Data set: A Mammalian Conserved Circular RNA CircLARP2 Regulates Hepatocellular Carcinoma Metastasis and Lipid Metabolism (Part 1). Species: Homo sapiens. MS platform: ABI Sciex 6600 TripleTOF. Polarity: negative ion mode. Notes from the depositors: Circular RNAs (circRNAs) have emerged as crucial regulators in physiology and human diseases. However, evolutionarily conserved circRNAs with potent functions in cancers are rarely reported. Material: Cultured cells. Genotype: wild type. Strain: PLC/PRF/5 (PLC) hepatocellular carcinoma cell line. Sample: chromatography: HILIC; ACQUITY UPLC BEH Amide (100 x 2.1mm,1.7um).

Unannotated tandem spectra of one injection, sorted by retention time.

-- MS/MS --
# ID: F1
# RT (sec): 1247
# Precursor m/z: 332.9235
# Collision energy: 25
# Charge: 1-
# Ion m/z	relative abundance
86.0525	2
94.9240	4
102.0147	2
112.9850	100
180.9729	8
196.9606	3
265.1490	16

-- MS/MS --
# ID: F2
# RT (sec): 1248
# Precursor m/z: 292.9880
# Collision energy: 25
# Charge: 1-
# Ion m/z	relative abundance
89.0236	58
96.9589	7
120.0719	5
156.8955	10
157.0116	67
217.7595	8
220.1474	16
221.1552	84
236.1055	100

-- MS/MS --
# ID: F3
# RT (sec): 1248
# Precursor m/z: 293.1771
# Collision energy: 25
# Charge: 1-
# Ion m/z	relative abundance
89.0236	63
92.9270	10
96.9212	8
112.9852	10
119.9464	9
127.0746	5
156.8952	12
157.0117	73
157.8372	7
220.1483	21
221.1548	80
234.8031	6
236.1061	100
250.9429	7
251.9594	5
293.1786	69

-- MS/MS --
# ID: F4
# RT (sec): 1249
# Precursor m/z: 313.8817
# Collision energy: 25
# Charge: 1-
# Ion m/z	relative abundance
92.9272	9
94.9240	4
119.9463	100
140.1088	5
177.9066	4
201.9947	9
217.9037	6

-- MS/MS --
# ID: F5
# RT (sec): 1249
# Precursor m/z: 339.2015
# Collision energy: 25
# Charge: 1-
# Ion m/z	relative abundance
102.9559	1
112.9846	1
119.9464	2
203.9364	2
271.2294	1
339.2012	100

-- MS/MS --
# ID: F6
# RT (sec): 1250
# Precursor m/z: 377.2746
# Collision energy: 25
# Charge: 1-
# Ion m/z	relative abundance
101.0898	6
102.9563	8
104.9531	100
112.9848	25
157.0116	12
172.9408	12
217.8983	9
240.9300	14

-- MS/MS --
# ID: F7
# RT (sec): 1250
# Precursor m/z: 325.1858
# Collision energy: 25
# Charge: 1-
# Ion m/z	relative abundance
92.9270	1
102.9557	1
104.9532	6
112.9847	1
119.9463	1
121.9434	4
144.9033	1
189.0087	1
215.7516	1
265.1478	1
325.1856	100

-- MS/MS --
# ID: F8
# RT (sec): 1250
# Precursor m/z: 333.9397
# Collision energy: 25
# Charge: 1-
# Ion m/z	relative abundance
112.9853	6
113.9876	2
129.9753	100
162.0805	2
197.9633	4
218.0002	3
237.9730	2
279.8933	2

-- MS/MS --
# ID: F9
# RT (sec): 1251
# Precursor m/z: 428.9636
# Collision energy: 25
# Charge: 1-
# Ion m/z	relative abundance
92.9279	15
112.9851	21
157.0114	100
306.2452	15
345.0201	15

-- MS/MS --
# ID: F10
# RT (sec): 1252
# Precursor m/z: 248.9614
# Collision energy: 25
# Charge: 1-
# Ion m/z	relative abundance
112.9850	100

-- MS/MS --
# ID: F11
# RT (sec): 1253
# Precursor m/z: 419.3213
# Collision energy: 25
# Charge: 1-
# Ion m/z	relative abundance
89.0231	39
146.9664	43
146.9829	100
157.0116	38
201.0566	34
215.0461	55
215.0667	44
351.1378	44

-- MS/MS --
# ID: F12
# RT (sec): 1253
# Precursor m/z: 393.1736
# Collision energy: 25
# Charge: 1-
# Ion m/z	relative abundance
81.0058	7
102.9554	8
104.9534	25
112.9851	10
189.0084	17
325.1860	100
386.9427	9

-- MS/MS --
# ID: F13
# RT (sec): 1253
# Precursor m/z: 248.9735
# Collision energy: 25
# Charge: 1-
# Ion m/z	relative abundance
112.9849	100
248.9740	60

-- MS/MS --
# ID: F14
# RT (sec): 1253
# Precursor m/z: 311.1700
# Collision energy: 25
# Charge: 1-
# Ion m/z	relative abundance
92.9273	3
104.9991	1
131.9968	1
146.9607	2
174.9560	25
214.0919	3
242.9418	1
311.1699	100

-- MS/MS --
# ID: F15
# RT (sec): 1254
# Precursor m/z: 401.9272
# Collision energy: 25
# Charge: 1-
# Ion m/z	relative abundance
112.9853	10
129.9752	100
184.1112	4
197.9636	7
213.7722	12
226.2346	4
375.7717	4

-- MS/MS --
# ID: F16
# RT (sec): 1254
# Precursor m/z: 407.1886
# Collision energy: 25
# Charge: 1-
# Ion m/z	relative abundance
102.9562	22
104.9533	13
119.9463	13
148.8692	10
159.0023	10
322.9039	13
339.2017	100

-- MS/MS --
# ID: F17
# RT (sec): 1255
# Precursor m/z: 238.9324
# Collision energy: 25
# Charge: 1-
# Ion m/z	relative abundance
102.9561	100
112.9849	10
170.9441	3

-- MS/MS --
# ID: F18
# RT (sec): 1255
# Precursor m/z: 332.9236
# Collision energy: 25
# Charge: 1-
# Ion m/z	relative abundance
112.9849	100
160.9372	2
180.9731	5
216.8724	3
265.1484	14

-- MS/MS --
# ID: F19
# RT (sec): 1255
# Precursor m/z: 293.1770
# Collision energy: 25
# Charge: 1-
# Ion m/z	relative abundance
89.0236	79
92.9276	13
94.9249	5
96.9215	9
112.9849	7
119.9474	7
156.8949	7
157.0114	83
201.2435	5
214.2089	11
220.1483	13
221.1551	79
236.1059	100
250.9432	9
282.0244	5
293.1792	61

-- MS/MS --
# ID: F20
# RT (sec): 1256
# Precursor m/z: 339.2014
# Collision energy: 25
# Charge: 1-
# Ion m/z	relative abundance
79.0694	1
92.9270	1
102.9562	2
104.9533	1
112.9841	1
119.9462	4
158.9285	1
186.9289	1
203.9356	2
214.1321	2
339.2012	100

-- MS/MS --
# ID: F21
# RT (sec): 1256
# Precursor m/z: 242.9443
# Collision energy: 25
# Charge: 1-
# Ion m/z	relative abundance
92.9276	4
122.8937	8
146.9608	24
174.9560	100
215.0579	4

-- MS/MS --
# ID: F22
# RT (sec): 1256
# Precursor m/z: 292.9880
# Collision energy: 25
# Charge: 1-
# Ion m/z	relative abundance
89.0236	79
92.9274	12
96.9601	7
114.8462	5
137.8857	6
156.8958	12
157.0114	84
166.9252	8
220.1473	21
221.1551	82
236.1062	100

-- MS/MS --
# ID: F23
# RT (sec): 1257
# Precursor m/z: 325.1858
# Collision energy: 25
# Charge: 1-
# Ion m/z	relative abundance
92.9273	1
102.9559	2
104.9532	7
112.9853	2
119.9464	2
121.9432	3
129.9753	1
144.9033	1
189.0087	1
195.9053	1
265.1491	2
325.1856	100

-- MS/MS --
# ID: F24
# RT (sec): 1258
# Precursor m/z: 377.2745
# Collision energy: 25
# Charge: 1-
# Ion m/z	relative abundance
102.9561	7
104.9531	100
112.9848	26
172.9419	7
174.0027	6
240.9283	8
346.3815	6

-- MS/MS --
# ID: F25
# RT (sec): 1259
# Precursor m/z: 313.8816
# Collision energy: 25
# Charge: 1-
# Ion m/z	relative abundance
92.9272	9
112.9853	7
119.9462	100
193.1431	5
201.9931	9
245.9859	6

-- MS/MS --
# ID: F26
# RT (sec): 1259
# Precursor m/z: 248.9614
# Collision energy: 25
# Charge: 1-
# Ion m/z	relative abundance
112.9849	100
180.9732	2

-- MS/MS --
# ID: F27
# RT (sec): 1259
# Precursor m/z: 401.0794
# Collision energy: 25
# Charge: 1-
# Ion m/z	relative abundance
112.9849	100
129.9753	10
180.9725	13
248.9607	7
313.0999	7
315.7288	4
331.1097	18
357.0909	13
380.3216	5

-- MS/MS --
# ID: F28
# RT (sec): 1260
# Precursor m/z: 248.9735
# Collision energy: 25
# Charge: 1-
# Ion m/z	relative abundance
112.9849	100
248.9740	58

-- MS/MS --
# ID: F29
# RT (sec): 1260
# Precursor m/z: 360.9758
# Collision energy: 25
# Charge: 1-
# Ion m/z	relative abundance
89.0236	24
103.1395	5
112.9849	20
157.0115	100
166.9249	6
217.1498	6
221.1548	29
224.9917	5
236.1063	55
255.8629	6
293.1783	34
301.9048	7

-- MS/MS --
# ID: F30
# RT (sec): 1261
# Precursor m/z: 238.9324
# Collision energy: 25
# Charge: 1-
# Ion m/z	relative abundance
102.9561	100
112.9849	9
213.7796	3

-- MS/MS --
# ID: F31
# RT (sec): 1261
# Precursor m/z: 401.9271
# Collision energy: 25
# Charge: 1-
# Ion m/z	relative abundance
112.9846	9
120.8328	4
129.9752	100
173.1501	6
197.9632	12
332.1091	4
358.0985	5

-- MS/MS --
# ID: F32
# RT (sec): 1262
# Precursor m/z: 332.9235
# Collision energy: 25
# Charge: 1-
# Ion m/z	relative abundance
94.9242	3
112.9849	100
146.9825	2
180.9724	7
265.1483	16

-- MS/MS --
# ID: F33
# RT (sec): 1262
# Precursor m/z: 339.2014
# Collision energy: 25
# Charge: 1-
# Ion m/z	relative abundance
102.9559	3
112.9849	2
119.9460	3
203.9363	4
271.2286	2
291.0074	2
339.2009	100

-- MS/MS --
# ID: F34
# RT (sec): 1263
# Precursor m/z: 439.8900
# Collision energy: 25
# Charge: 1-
# Ion m/z	relative abundance
112.9848	22
119.9465	11
214.9825	16
235.9264	100
243.9810	7
323.7417	7

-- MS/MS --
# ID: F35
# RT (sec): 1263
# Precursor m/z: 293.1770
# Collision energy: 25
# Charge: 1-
# Ion m/z	relative abundance
89.0236	93
94.0181	5
112.9845	18
119.9462	7
157.0114	95
208.0652	12
220.1469	21
221.1550	82
222.2619	6
236.1060	100
250.9440	6
293.1786	67

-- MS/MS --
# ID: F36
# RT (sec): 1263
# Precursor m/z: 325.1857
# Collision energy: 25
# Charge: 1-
# Ion m/z	relative abundance
102.9560	2
104.9530	7
112.9848	2
119.9458	2
121.9431	3
129.9750	2
144.9036	2
189.0071	2
214.1552	2
265.1489	1
325.1856	100

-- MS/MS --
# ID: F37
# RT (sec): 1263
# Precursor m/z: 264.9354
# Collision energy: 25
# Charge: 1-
# Ion m/z	relative abundance
96.9593	8
112.9850	100
115.0554	3
180.0329	4
196.9590	3

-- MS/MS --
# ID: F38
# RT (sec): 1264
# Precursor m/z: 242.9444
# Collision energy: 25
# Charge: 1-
# Ion m/z	relative abundance
92.9276	3
122.8940	5
146.9607	26
174.9559	100

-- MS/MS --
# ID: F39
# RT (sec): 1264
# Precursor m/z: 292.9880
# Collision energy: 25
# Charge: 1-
# Ion m/z	relative abundance
89.0236	86
96.9210	6
142.1617	6
156.8956	7
157.0113	100
159.8502	7
208.0652	9
220.1471	13
221.1549	70
236.1060	100

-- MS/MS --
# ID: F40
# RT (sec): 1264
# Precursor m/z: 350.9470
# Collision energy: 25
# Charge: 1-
# Ion m/z	relative abundance
89.0232	12
98.9558	16
102.9561	18
112.9850	11
126.9513	12
142.9464	23
146.9057	10
146.9651	53
146.9826	100
157.0118	25
221.1558	9
236.1053	17
263.0348	9
267.0323	8
283.2654	41
293.1783	14
307.0242	20
333.0034	24

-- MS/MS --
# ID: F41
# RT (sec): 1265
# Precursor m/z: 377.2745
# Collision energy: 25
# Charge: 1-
# Ion m/z	relative abundance
102.9561	7
104.9531	100
112.9849	23
124.0522	4
157.0117	9
172.9417	8
216.0037	4
240.9285	16

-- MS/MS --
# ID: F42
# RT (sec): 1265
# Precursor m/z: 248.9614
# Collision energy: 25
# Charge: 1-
# Ion m/z	relative abundance
112.9849	100

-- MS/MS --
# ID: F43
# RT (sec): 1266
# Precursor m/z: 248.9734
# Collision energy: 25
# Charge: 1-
# Ion m/z	relative abundance
112.9849	100
180.9730	2
248.9739	39

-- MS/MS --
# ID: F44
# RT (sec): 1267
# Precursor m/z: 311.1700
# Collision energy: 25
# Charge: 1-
# Ion m/z	relative abundance
89.0231	1
92.9271	4
104.9527	2
140.1091	1
146.9606	5
158.9750	1
174.9559	44
180.7881	1
242.9426	1
311.1699	100

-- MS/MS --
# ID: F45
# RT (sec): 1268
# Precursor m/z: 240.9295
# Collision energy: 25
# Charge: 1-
# Ion m/z	relative abundance
104.9531	100
112.9848	11

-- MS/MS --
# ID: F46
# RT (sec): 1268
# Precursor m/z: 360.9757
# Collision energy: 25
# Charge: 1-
# Ion m/z	relative abundance
89.0236	28
112.9850	16
157.0115	100
160.8937	3
213.7605	11
221.1552	13
224.9967	5
236.1058	26
293.1781	16

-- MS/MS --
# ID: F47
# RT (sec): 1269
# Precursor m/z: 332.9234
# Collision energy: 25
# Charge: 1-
# Ion m/z	relative abundance
112.9849	100
180.9728	7
214.9686	2
265.1485	7

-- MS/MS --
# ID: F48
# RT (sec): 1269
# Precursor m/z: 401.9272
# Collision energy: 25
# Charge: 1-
# Ion m/z	relative abundance
112.9852	11
129.9752	100
197.9631	9
258.2425	2
265.9513	4
332.1138	4

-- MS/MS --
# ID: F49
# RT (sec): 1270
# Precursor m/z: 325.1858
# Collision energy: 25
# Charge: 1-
# Ion m/z	relative abundance
100.9137	2
102.9557	5
104.9532	15
112.9848	5
119.9466	2
121.9435	5
129.9758	2
144.9034	6
189.0082	8
301.9506	3
325.1855	100

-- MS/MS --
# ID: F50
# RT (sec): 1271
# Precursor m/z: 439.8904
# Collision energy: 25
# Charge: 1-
# Ion m/z	relative abundance
100.1324	3
103.9194	5
112.9849	19
115.1382	4
145.9306	5
201.8138	3
203.0753	3
216.2430	5
230.1694	4
235.9266	100
298.2094	3
402.4085	3
412.8127	3

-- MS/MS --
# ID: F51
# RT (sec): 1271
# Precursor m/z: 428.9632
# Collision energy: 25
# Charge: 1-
# Ion m/z	relative abundance
89.0236	23
112.9852	22
136.0559	4
157.0116	100
174.8600	5
213.8082	17
224.9995	6
283.8974	4

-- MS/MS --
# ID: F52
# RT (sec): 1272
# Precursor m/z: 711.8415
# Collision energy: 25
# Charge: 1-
# Ion m/z	relative abundance
112.9850	100
129.9753	7
180.9732	30
217.9017	7
217.9283	5
235.9274	27
236.9459	5
248.9619	48
316.9507	10
371.9170	6
392.7658	6
438.2007	7

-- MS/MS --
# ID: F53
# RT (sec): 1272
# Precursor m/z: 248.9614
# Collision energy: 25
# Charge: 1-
# Ion m/z	relative abundance
112.9849	100

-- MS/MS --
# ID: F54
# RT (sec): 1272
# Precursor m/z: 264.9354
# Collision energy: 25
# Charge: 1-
# Ion m/z	relative abundance
112.9849	100

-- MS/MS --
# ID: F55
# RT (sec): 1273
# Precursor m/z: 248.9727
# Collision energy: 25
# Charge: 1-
# Ion m/z	relative abundance
112.9849	100
248.9740	24

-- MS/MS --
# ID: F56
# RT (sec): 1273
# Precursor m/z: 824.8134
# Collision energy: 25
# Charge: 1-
# Ion m/z	relative abundance
112.9851	92
129.9761	12
180.9731	27
212.9318	10
214.0782	10
239.2762	10
248.9609	100
254.8337	10
280.9216	35
316.9500	40
348.9093	11
384.9378	17
416.8965	29
460.1496	9

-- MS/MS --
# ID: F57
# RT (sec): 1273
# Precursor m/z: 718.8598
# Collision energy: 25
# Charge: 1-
# Ion m/z	relative abundance
102.9559	6
112.9849	27
129.9746	5
157.0113	4
158.9770	9
163.1782	4
174.9560	63
180.9730	7
216.8126	5
242.9443	100
248.9618	10
301.9442	5
310.9318	49
378.9210	29
446.9108	5
480.4074	4

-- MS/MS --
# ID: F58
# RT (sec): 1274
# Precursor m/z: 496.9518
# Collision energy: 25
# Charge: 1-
# Ion m/z	relative abundance
89.0237	11
108.9630	4
112.9849	29
157.0115	100
179.0173	5
217.9047	5
224.9998	16
292.9879	10
427.0934	5
449.1818	5

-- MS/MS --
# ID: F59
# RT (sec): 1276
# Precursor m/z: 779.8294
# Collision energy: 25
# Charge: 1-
# Ion m/z	relative abundance
102.9562	6
112.9850	100
178.0535	6
180.9730	27
181.8582	6
206.0716	6
235.9265	15
248.9608	58
290.9494	7
316.9475	26
333.2957	5
352.0087	6
371.9090	8
667.2389	6
759.0145	7

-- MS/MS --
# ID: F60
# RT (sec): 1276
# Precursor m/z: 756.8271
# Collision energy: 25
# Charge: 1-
# Ion m/z	relative abundance
112.9850	100
129.9753	7
180.9725	35
212.9339	13
214.0533	14
214.0754	14
222.9628	8
238.9333	8
248.9611	86
280.9211	42
290.9501	15
301.9433	8
316.9469	43
348.9111	24
384.9392	9
416.8971	33
419.2003	7
